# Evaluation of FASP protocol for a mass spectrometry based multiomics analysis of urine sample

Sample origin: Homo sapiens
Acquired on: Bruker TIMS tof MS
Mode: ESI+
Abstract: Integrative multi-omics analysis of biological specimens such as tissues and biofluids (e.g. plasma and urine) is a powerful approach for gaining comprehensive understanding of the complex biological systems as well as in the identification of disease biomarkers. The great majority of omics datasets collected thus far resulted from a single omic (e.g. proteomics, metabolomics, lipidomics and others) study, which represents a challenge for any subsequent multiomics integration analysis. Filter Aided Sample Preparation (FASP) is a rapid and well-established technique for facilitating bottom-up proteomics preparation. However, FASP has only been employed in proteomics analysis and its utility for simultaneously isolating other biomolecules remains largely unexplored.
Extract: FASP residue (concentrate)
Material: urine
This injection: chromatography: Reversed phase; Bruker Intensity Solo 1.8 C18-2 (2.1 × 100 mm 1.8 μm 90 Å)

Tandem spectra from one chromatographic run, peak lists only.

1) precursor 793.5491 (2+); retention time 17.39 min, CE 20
146.9810: 552
184.0719: 999
611.4596: 980
621.4793: 425
780.5439: 702
781.5477: 295
782.5609: 498
796.5237: 252
804.5456: 791
805.5476: 310

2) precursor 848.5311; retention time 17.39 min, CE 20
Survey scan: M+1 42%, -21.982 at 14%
146.9807: 395
184.0723: 536
597.4808: 403
599.4907: 346
721.4686: 285
780.5416: 999
781.5507: 342
787.4822: 346
789.5008: 433
846.6312: 600

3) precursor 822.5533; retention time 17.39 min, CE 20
146.9788: 595
184.0715: 999
637.4756: 489
638.4791: 407
639.4892: 406
640.4927: 161
652.5903: 207
654.5950: 269
820.5305: 402
822.5583: 404

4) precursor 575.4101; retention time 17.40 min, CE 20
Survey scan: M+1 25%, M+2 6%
45.0342: 72
56.0499: 76
132.9900: 61
144.9429: 57
200.1349: 151
289.1521: 92
323.8778: 72
387.0811: 69
508.2571: 61
575.4077: 999

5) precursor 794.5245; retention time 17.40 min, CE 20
146.9800: 739
184.0723: 999
611.4587: 513
621.4756: 188
780.5433: 571
781.5525: 242
782.5615: 534
783.5693: 260
792.5818: 176
794.5256: 397

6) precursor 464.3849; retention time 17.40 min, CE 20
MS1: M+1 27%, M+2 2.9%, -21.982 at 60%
111.0395: 33
118.9429: 44
280.2628: 19
329.9471: 13
332.1412: 14
377.1870: 43
381.0861: 31
387.0762: 52
392.2059: 27
464.3860: 999

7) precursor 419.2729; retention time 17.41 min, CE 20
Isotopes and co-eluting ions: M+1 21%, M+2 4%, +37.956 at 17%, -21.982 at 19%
45.9674: 14
122.8502: 14
173.0789: 14
197.0077: 79
226.0522: 67
292.1479: 65
316.8180: 76
339.2831: 54
358.9994: 16
419.2736: 999

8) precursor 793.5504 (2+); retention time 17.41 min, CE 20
146.9808: 999
184.0718: 736
611.4581: 226
612.4625: 258
621.4773: 241
782.5632: 369
796.5125: 247
804.5475: 458
805.5432: 267
806.5583: 226

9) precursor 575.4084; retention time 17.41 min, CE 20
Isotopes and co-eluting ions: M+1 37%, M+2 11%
94.0539: 9
283.2597: 31
285.2684: 30
289.1177: 17
405.2929: 9
454.2906: 15
454.3233: 26
495.7036: 9
573.4398: 22
575.4069: 999

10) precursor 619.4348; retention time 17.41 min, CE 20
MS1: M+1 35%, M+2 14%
184.0729: 91
216.9063: 82
255.2059: 37
262.2513: 53
541.9199: 57
546.3565: 41
591.0188: 57
602.5857: 42
617.3990: 41
619.4342: 999

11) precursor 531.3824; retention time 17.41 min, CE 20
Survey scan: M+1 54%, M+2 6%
42.0366: 87
43.0539: 84
148.1142: 53
309.1899: 44
320.1330: 37
350.1829: 47
464.3815: 53
485.3407: 57
528.4530: 37
531.3825: 999

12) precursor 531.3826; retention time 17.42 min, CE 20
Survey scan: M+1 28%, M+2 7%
41.0382: 73
72.0888: 54
74.0327: 13
96.0413: 13
257.2829: 40
258.9553: 71
262.2529: 44
389.2970: 36
414.2654: 54
531.3835: 999

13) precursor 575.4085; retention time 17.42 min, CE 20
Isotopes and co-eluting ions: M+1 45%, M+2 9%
313.2719: 51
410.9893: 11
437.3979: 46
452.7528: 11
467.0399: 42
575.4089: 999

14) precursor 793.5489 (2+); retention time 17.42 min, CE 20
146.9807: 612
184.0715: 999
599.4963: 141
611.4600: 434
780.5437: 425
781.5494: 259
782.5577: 468
804.5424: 457
805.5430: 302
806.5516: 205

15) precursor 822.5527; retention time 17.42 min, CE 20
146.9798: 409
184.0720: 999
637.4753: 430
638.4798: 209
639.4906: 390
641.5029: 340
761.4644: 250
804.5449: 239
820.5363: 283
822.5553: 508

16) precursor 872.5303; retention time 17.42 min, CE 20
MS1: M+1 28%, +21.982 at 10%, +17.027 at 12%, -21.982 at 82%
184.0711: 719
208.1180: 453
621.4817: 986
745.4728: 639
747.4888: 486
780.5599: 400
804.5441: 999
805.5453: 453
806.5670: 440
872.5323: 633

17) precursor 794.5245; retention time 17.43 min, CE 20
146.9810: 780
184.0723: 999
597.4840: 189
611.4588: 610
612.4628: 183
780.5471: 583
781.5496: 342
782.5598: 552
783.5621: 238
794.5215: 230

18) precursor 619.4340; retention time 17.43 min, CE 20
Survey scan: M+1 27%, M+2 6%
148.9252: 39
213.2164: 10
222.1954: 10
263.1401: 10
264.2704: 38
283.2574: 40
311.2806: 86
337.3587: 37
572.8326: 16
619.4354: 999

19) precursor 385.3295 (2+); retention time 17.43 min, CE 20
41.0372: 608
45.0345: 416
55.0529: 400
57.0321: 291
170.9942: 333
184.0723: 999
250.2484: 258
264.2666: 916
303.1843: 383
325.3306: 308

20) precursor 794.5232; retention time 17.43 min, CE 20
146.9807: 386
184.0725: 999
611.4587: 282
612.4611: 222
621.4801: 247
780.5434: 514
781.5456: 190
782.5586: 480
783.5662: 229
794.5251: 739

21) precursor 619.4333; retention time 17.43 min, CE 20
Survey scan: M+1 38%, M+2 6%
226.9472: 19
262.2485: 15
447.2750: 44
464.2083: 34
483.0309: 61
551.1025: 40
572.9947: 15
610.9112: 67
617.4847: 58
619.4361: 999

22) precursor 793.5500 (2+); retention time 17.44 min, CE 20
146.9807: 821
184.0722: 999
611.4600: 484
612.4627: 272
780.5457: 507
782.5582: 364
795.5284: 250
804.5433: 652
805.5500: 209
808.5707: 218

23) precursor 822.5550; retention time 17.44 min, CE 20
86.0961: 155
146.9801: 530
184.0723: 999
637.4711: 303
638.4744: 317
639.4908: 249
640.4952: 168
763.4690: 165
820.5395: 608
822.5585: 546

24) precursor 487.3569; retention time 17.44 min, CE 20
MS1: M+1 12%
72.0875: 83
153.8600: 14
175.1155: 103
191.9255: 51
221.0722: 14
232.8153: 14
247.2883: 14
425.3977: 15
465.1706: 14
487.3571: 999

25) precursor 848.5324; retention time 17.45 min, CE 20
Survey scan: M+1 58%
146.9810: 999
184.0714: 725
575.4988: 338
597.4816: 949
598.4838: 524
663.4874: 424
780.5463: 803
783.5565: 379
846.5505: 520
848.5334: 716

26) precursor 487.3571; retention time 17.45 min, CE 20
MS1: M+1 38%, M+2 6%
71.0846: 57
96.1137: 10
133.0836: 21
148.9247: 45
242.9208: 57
273.1571: 50
274.2231: 32
305.9651: 54
424.3933: 91
487.3562: 999

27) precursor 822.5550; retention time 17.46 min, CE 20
146.9797: 556
184.0711: 999
637.4706: 529
638.4787: 463
639.4907: 386
641.4990: 320
804.5524: 303
806.5555: 317
820.5378: 822
822.5507: 760

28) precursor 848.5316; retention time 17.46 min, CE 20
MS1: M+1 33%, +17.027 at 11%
146.9808: 908
184.0725: 986
597.4786: 692
663.4880: 908
664.4974: 659
721.4711: 999
780.5455: 751
782.5622: 646
846.6288: 940
848.5312: 679

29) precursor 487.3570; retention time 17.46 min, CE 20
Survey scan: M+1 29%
81.9246: 12
121.0641: 35
128.8339: 12
236.9100: 12
283.0297: 12
323.8812: 12
341.9231: 12
428.7921: 16
443.4276: 36
487.3550: 999

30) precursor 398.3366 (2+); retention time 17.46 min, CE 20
41.0388: 320
43.0176: 320
45.0342: 415
53.0388: 314
57.0684: 477
67.0513: 483
134.0885: 337
184.0723: 999
264.2664: 399
400.3108: 421

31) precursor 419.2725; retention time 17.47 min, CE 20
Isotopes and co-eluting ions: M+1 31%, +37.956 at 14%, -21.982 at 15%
72.9118: 14
103.0511: 52
170.9967: 86
173.1178: 60
173.1303: 51
232.2281: 14
289.9811: 14
314.1849: 14
419.2739: 999

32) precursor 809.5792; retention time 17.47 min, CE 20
146.9802: 193
184.0721: 999
185.0746: 50
603.5286: 44
625.5131: 53
626.5825: 55
627.5814: 55
782.5595: 42
807.5618: 109
809.5780: 133

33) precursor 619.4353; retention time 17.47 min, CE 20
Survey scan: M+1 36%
50.9068: 11
101.0950: 55
117.9218: 11
148.9250: 104
160.9745: 11
166.1645: 11
262.2542: 50
573.0125: 45
617.5021: 33
619.4340: 999

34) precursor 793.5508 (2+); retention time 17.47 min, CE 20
146.9815: 473
184.0720: 999
611.4598: 402
780.5455: 310
781.5473: 188
782.5620: 486
795.5278: 202
804.5435: 283
805.5493: 331
806.5573: 181

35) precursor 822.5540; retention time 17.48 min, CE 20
146.9803: 720
184.0719: 999
637.4741: 515
638.4821: 283
638.5800: 228
639.4891: 414
805.5512: 277
806.5598: 248
820.5344: 536
822.5549: 519

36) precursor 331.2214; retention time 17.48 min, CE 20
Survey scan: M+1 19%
41.0380: 999
53.9103: 155
201.1416: 155
218.9872: 637
251.1988: 155
288.1484: 603
294.0340: 155
307.2477: 155
312.1378: 155
331.2173: 810

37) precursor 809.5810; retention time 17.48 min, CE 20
124.9995: 49
146.9801: 200
184.0723: 999
185.0730: 52
603.5264: 43
625.5125: 58
626.5791: 90
780.5459: 55
807.5601: 97
809.5810: 209

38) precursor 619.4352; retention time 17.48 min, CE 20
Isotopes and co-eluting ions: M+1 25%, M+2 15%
148.9230: 37
282.2719: 41
292.2336: 32
310.3108: 48
311.2505: 22
500.3683: 31
584.8641: 37
604.6031: 29
613.3027: 28
619.4365: 999

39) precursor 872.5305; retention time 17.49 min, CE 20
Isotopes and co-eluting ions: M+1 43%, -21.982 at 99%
184.0719: 497
313.2732: 353
621.4761: 999
622.4846: 462
623.4987: 527
745.4709: 398
804.5465: 641
805.5461: 437
806.5500: 606
872.5338: 333

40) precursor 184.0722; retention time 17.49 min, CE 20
104.4732: 209
121.4916: 209
123.3262: 209
129.0673: 999
131.7907: 209
144.4629: 209
148.9808: 627

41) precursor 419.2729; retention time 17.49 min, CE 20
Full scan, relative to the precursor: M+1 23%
41.0371: 88
43.0538: 49
118.0481: 64
149.0232: 91
191.1136: 78
215.9126: 36
239.1438: 66
291.8982: 61
303.2224: 59
419.2745: 999

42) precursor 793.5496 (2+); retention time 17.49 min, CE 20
146.9808: 503
184.0725: 999
611.4606: 448
780.5436: 626
781.5474: 242
782.5610: 296
783.5668: 207
795.5259: 221
804.5452: 322
805.5466: 200

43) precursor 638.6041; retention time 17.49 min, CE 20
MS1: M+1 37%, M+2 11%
55.0540: 159
57.0687: 194
57.0808: 89
128.1513: 85
184.0707: 89
297.2765: 485
298.2767: 340
326.3074: 98
620.4815: 89
638.6027: 999

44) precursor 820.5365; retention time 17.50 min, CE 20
146.9811: 571
184.0713: 999
637.4766: 252
638.4736: 142
639.4890: 258
653.6041: 129
804.5453: 313
808.5791: 210
818.5881: 127
820.5338: 544

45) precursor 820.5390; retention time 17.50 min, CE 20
86.0959: 322
146.9803: 649
162.9555: 215
184.0717: 999
637.4747: 505
639.4911: 324
804.5462: 358
805.5466: 257
818.5834: 211
820.5336: 745

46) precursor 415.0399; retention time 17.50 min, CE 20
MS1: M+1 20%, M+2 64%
57.0692: 999
59.9912: 160
116.0526: 314
118.0484: 214
160.0266: 144
161.0162: 140
172.1145: 478
184.0710: 324
286.0388: 177
415.0403: 966

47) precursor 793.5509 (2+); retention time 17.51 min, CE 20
86.0960: 158
146.9798: 542
184.0718: 999
611.4606: 328
780.5474: 354
781.5455: 245
782.5651: 231
796.5186: 139
804.5449: 335
805.5497: 221

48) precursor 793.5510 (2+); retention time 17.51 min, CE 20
146.9803: 871
184.0724: 999
597.4808: 239
611.4586: 280
780.5456: 348
781.5444: 278
782.5539: 411
796.5282: 244
804.5437: 631
805.5452: 303

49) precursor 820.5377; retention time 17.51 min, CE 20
146.9807: 648
184.0718: 999
637.4756: 455
638.4788: 270
640.4962: 274
652.5945: 354
804.5438: 390
805.5471: 255
818.5853: 242
820.5294: 596

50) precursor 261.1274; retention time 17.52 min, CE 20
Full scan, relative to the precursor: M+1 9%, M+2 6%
75.0885: 103
155.9840: 253
177.1241: 103
261.1291: 999

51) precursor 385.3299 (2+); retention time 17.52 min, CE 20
55.0535: 999
56.0489: 437
57.0688: 718
81.0706: 429
124.9986: 390
184.0718: 976
236.2357: 375
264.2690: 741
327.3413: 578
387.2471: 382

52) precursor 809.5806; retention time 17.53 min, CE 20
146.9799: 171
184.0719: 999
185.0753: 46
624.5666: 38
625.5093: 51
626.5793: 48
627.5818: 34
780.5411: 44
807.5606: 78
809.5829: 169

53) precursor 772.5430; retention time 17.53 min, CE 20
125.0004: 40
146.9809: 81
184.0719: 999
725.5422: 39
756.5487: 74
757.5543: 46
760.5779: 71
770.5018: 46
770.5942: 65
772.5403: 157

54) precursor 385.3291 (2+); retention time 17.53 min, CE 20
55.0554: 720
57.0321: 666
57.0519: 741
124.9985: 999
184.0716: 945
201.1818: 376
219.2069: 365
264.2675: 816
387.3004: 322
455.4225: 484

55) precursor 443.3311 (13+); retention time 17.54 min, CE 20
43.0551: 31
75.0263: 75
158.1357: 90
176.1445: 124
182.1878: 33
424.3932: 376
425.3957: 135
443.3310: 999
445.3396: 43
912.5753: 32

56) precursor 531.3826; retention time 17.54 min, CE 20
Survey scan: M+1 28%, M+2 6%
67.0542: 23
77.9676: 6
137.9489: 6
281.9365: 22
318.6892: 24
353.2183: 28
377.3944: 16
414.3232: 26
443.2388: 24
531.3826: 999

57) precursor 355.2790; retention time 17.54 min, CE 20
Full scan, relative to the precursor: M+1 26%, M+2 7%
55.0530: 47
57.0702: 33
58.0394: 9
58.0645: 77
126.8294: 9
184.0716: 94
212.1849: 9
262.2507: 36
282.2690: 59
355.2799: 999

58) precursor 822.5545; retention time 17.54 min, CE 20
162.9546: 208
184.0730: 999
637.4762: 300
638.4786: 365
639.4844: 340
761.4688: 195
763.4760: 210
804.5474: 210
820.5402: 581
822.5443: 230

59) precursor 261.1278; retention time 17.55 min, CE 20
55.0545: 196
115.9642: 200
219.1325: 183
261.1294: 999

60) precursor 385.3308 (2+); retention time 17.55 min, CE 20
45.0333: 783
67.0543: 648
71.0849: 999
81.0693: 378
82.0655: 567
164.9587: 756
237.2414: 419
248.2363: 486
264.2613: 837
461.3004: 540

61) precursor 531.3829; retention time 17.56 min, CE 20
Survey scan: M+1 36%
58.0636: 29
253.0755: 23
291.2291: 13
349.1806: 14
359.2014: 21
395.8838: 17
419.1473: 15
426.8019: 19
485.3381: 23
531.3834: 999

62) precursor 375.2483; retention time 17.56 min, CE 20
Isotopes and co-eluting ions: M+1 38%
45.0332: 89
60.9107: 8
149.1362: 30
266.0860: 28
267.9706: 8
288.9543: 8
293.1318: 8
375.2480: 999

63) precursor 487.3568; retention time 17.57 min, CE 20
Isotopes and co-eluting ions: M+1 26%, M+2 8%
46.0653: 63
158.1351: 16
315.1781: 10
318.2416: 6
479.3282: 14
487.3562: 999

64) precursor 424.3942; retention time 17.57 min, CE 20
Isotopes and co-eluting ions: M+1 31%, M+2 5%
57.0678: 827
75.0435: 706
103.1281: 155
184.0727: 655
229.9845: 155
239.1477: 637
284.9606: 155
310.6956: 155
424.3937: 999

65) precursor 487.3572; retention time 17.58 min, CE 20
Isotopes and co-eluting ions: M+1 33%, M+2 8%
46.0649: 53
176.9918: 24
305.1543: 26
315.1830: 12
381.7774: 11
425.3968: 12
445.2634: 10
487.3570: 999

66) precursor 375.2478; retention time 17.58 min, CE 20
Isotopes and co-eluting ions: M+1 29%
45.0335: 59
136.1824: 10
184.0733: 31
296.1266: 55
375.2463: 999

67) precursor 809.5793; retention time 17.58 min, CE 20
124.9982: 47
146.9807: 326
184.0721: 999
185.0738: 50
625.5130: 53
626.5761: 49
782.5593: 77
804.5455: 64
807.5635: 159
809.5797: 248

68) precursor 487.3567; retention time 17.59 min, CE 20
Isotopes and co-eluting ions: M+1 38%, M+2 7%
46.0657: 18
73.0283: 19
293.2363: 16
306.1570: 11
316.1826: 18
379.0518: 19
380.2926: 18
424.4029: 22
430.2671: 20
487.3561: 999

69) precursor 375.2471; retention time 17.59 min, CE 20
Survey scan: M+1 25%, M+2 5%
57.0688: 46
108.9804: 9
111.0380: 45
133.9466: 9
177.8968: 9
240.2655: 44
296.1602: 17
297.1607: 29
307.2565: 22
375.2480: 999

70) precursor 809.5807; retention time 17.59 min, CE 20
124.9982: 65
146.9803: 212
184.0719: 999
625.5080: 43
626.5769: 68
627.5819: 52
782.5610: 44
805.5420: 40
807.5660: 111
809.5779: 169

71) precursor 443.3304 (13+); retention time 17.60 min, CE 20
57.0695: 65
75.0252: 61
158.1345: 53
176.1438: 31
194.1866: 39
408.3641: 36
424.3946: 460
425.3972: 138
426.4001: 39
443.3313: 999

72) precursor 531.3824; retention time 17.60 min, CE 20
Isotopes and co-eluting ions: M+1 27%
45.0333: 52
123.9221: 7
131.8737: 7
286.3233: 7
291.2342: 22
317.2506: 31
343.1807: 30
349.1771: 19
403.2320: 27
531.3826: 999

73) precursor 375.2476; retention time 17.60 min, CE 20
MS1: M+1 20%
57.0698: 37
186.2179: 11
193.1577: 46
229.1034: 11
296.0970: 38
302.8719: 11
352.3095: 11
375.2477: 999

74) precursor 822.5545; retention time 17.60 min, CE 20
146.9808: 642
184.0722: 999
637.4742: 394
639.4912: 280
641.5078: 282
652.5981: 164
754.5323: 194
806.5540: 377
820.5403: 427
822.5483: 330

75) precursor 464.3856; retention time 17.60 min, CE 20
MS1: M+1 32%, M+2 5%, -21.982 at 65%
43.0547: 35
50.0236: 7
62.0544: 7
125.1499: 7
127.0340: 17
133.0839: 44
184.0730: 30
221.1379: 28
245.8212: 13
464.3863: 999

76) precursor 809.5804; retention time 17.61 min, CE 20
146.9809: 302
184.0720: 999
185.0752: 52
603.5331: 52
625.5137: 49
626.5164: 38
626.5782: 53
627.5233: 45
807.5632: 90
809.5801: 160

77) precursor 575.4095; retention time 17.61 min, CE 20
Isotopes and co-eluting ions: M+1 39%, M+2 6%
57.0697: 47
133.8484: 10
148.9252: 26
263.0103: 47
314.3131: 10
382.2938: 32
393.2062: 34
438.2166: 10
464.3808: 39
575.4088: 999

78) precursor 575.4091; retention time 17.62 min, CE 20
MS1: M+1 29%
74.0760: 9
132.0790: 32
136.0452: 44
136.9528: 13
191.0376: 20
302.0186: 39
363.7882: 23
393.2116: 29
454.2938: 56
575.4097: 999

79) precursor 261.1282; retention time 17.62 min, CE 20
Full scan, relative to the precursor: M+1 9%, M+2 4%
57.0688: 247
127.4639: 49
133.7393: 49
175.7358: 49
187.8041: 49
196.3600: 49
199.5443: 49
261.1306: 999

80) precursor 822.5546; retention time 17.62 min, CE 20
146.9803: 497
184.0731: 999
637.4741: 406
638.4794: 441
639.4913: 395
641.5051: 423
806.5560: 204
807.5645: 206
820.5352: 697
822.5536: 450

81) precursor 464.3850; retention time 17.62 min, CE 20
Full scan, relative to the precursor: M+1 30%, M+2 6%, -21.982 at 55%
43.0536: 31
45.0325: 21
125.0549: 27
184.0710: 18
199.0916: 30
290.0853: 14
294.3191: 13
337.1555: 27
369.1128: 14
464.3864: 999

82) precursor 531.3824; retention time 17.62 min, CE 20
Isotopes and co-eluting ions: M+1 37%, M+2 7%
41.0392: 30
125.8614: 14
220.1176: 25
247.2048: 25
268.7302: 6
310.2691: 6
318.6750: 6
340.6688: 6
362.1331: 6
531.3823: 999

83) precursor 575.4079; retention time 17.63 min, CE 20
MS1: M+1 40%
73.0274: 70
92.0043: 11
189.1160: 62
210.1115: 25
352.1618: 39
411.9713: 26
441.1438: 54
454.2951: 39
560.5338: 26
575.4086: 999

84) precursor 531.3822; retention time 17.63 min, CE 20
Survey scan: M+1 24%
57.0691: 34
65.9800: 7
110.0316: 33
125.0655: 7
142.9372: 78
158.9650: 16
349.1826: 22
386.1900: 20
419.2183: 27
531.3823: 999

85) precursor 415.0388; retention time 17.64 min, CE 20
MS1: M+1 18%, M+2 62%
57.0688: 999
59.9893: 228
116.0516: 776
117.0508: 184
133.0843: 194
172.1180: 286
184.0747: 194
229.9718: 209
239.9655: 228
415.0416: 849

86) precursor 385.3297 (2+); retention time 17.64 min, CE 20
41.0381: 504
57.0701: 449
82.0652: 531
98.9826: 467
128.1441: 431
184.0709: 999
244.0146: 339
256.2615: 367
264.2754: 907
586.5446: 357

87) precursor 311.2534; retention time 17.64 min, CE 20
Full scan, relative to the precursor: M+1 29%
57.0703: 338
111.0805: 306
149.0587: 403
152.1148: 419
311.2537: 999

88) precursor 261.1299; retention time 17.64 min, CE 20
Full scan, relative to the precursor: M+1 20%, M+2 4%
51.7479: 36
61.2374: 36
95.0484: 154
159.2046: 36
237.3699: 36
261.1281: 999

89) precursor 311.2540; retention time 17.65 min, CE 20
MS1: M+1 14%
41.1700: 78
80.4293: 78
84.9017: 78
115.3316: 78
132.2620: 78
245.5464: 78
308.3949: 78
311.2519: 999

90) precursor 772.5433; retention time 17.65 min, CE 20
60.0803: 46
86.0963: 33
146.9791: 87
178.1649: 34
184.0725: 999
185.0761: 70
575.4999: 42
756.5408: 36
758.5602: 43
772.5388: 170

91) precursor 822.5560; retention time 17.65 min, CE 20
86.0960: 277
146.9808: 332
184.0724: 999
637.4749: 433
638.4755: 433
639.4923: 219
641.5049: 185
806.5579: 177
820.5261: 285
822.5503: 394

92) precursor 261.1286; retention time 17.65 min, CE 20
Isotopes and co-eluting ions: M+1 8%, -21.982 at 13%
85.0251: 282
114.8999: 72
249.8256: 72
261.1282: 999

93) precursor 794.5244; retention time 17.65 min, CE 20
146.9809: 754
184.0727: 999
185.0756: 137
597.4808: 154
611.4602: 352
621.4837: 186
735.4473: 200
780.5466: 550
782.5605: 390
794.5255: 474

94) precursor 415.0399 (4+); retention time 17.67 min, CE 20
43.0548: 397
57.0698: 672
71.0846: 307
128.1407: 371
172.1149: 314
271.1555: 487
327.1990: 333
413.3147: 327
415.0382: 999
417.0342: 359

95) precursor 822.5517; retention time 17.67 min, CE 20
146.9804: 365
184.0721: 676
637.4743: 999
639.4894: 506
640.4952: 295
641.5088: 373
652.5897: 228
806.5592: 260
820.5251: 543
822.5576: 715

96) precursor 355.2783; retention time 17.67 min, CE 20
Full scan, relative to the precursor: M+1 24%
45.0327: 67
55.0506: 36
57.0724: 31
58.0654: 29
81.0706: 24
98.9842: 37
131.0722: 32
176.0650: 28
236.1247: 29
355.2798: 999

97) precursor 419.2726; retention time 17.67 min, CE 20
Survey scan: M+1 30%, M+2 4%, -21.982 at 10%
45.0331: 49
57.0400: 21
86.9149: 10
102.8728: 10
118.0480: 57
125.0200: 45
170.0711: 10
297.1010: 55
401.2441: 47
419.2733: 999

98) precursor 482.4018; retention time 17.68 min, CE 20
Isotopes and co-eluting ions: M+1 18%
40.9614: 114
40.9661: 137
45.0330: 999
134.0907: 114
164.9176: 231
283.0479: 60
283.1703: 308
284.1804: 86
288.2361: 128
403.0723: 154

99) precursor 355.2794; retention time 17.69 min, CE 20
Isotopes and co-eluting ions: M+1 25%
44.0131: 19
55.0543: 23
58.0651: 25
81.0689: 23
140.9821: 25
152.1050: 22
177.1621: 18
264.2658: 21
296.2936: 22
355.2789: 999

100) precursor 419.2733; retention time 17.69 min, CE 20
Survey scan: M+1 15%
52.9990: 57
56.0500: 36
124.9987: 47
173.1153: 61
177.1659: 32
184.0751: 71
217.9261: 34
225.0204: 41
262.2488: 41
419.2723: 999

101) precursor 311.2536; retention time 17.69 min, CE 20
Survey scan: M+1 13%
73.0270: 361
85.0261: 715
97.0639: 333
158.1517: 208
261.1603: 62
269.9037: 62
311.2521: 999

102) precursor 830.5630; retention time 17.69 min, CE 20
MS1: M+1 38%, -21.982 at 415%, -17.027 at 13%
146.9806: 458
184.0709: 353
469.2719: 274
647.4986: 272
649.5099: 312
650.5117: 160
650.5695: 201
773.5065: 152
828.5427: 143
830.5616: 999

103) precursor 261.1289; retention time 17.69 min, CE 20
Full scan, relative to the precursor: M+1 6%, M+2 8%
46.9336: 73
182.1969: 73
261.1289: 999

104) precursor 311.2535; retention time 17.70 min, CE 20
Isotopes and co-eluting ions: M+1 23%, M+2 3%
41.0321: 338
67.0528: 999
87.0938: 122
311.2578: 405

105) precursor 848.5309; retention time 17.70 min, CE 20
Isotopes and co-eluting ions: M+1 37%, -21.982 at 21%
87.0984: 375
146.9798: 999
184.0694: 356
663.4836: 370
665.5077: 412
666.5085: 375
780.5408: 893
846.5640: 384
846.6288: 578
848.5355: 476

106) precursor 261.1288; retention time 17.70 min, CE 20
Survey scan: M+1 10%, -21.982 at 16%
41.6534: 114
62.6227: 114
162.1411: 114
194.5625: 114
261.1310: 999

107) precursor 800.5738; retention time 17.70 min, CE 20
184.0721: 999
185.0758: 52
599.5014: 50
621.4795: 45
745.4722: 38
780.5458: 94
782.5629: 61
784.5782: 75
798.5387: 77
800.5681: 42

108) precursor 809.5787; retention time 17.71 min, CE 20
86.0954: 76
146.9810: 253
184.0720: 999
603.5317: 61
625.5123: 79
626.5135: 56
652.5961: 43
782.5643: 42
807.5630: 103
809.5798: 195

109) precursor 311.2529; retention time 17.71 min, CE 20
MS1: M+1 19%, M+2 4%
45.0333: 400
55.0532: 466
56.9134: 75
73.0298: 483
175.0318: 183
219.0624: 75
227.0324: 133
251.2835: 75
305.3332: 75
311.2545: 999

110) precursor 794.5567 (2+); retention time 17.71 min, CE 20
146.9798: 870
184.0721: 999
597.4796: 192
611.4584: 404
621.4790: 280
780.5438: 470
781.5494: 238
782.5667: 208
804.5413: 290
805.5469: 273

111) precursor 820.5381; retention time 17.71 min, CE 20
86.0967: 489
146.9816: 605
184.0711: 999
637.4749: 619
638.4766: 510
639.4917: 809
762.4690: 369
804.5534: 521
818.6039: 339
820.5405: 665

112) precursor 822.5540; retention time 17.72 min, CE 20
146.9803: 289
184.0732: 999
637.4794: 609
638.4763: 260
639.4863: 501
640.4895: 407
641.5056: 464
806.5597: 291
820.5377: 605
822.5571: 518

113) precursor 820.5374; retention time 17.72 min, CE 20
146.9806: 949
184.0721: 540
637.4772: 820
638.4780: 370
639.4908: 452
652.5970: 335
804.5475: 497
805.5426: 263
818.5919: 268
820.5400: 999

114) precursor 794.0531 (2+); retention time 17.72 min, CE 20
146.9808: 645
184.0723: 999
597.4790: 248
611.4600: 376
612.4591: 268
780.5445: 425
782.5629: 532
796.5228: 299
804.5427: 421
808.5803: 282

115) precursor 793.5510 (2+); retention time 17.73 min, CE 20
146.9810: 866
184.0717: 999
611.4581: 441
621.4794: 539
780.5453: 872
781.5474: 307
782.5566: 410
804.5467: 752
805.5476: 307
806.5626: 224

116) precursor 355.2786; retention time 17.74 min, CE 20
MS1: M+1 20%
45.0342: 28
57.0688: 23
60.0451: 19
71.0873: 23
123.1149: 27
165.0940: 23
184.0727: 24
185.0762: 19
226.1794: 19
355.2790: 999

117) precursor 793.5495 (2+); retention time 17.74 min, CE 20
146.9806: 833
184.0726: 999
611.4598: 524
780.5461: 462
781.5493: 395
782.5610: 509
783.5623: 245
804.5440: 578
805.5492: 342
806.5573: 297

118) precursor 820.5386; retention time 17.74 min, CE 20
146.9798: 728
184.0715: 999
186.0764: 280
637.4736: 395
639.4874: 417
652.5889: 338
761.4725: 316
804.5443: 826
805.5453: 271
820.5341: 582
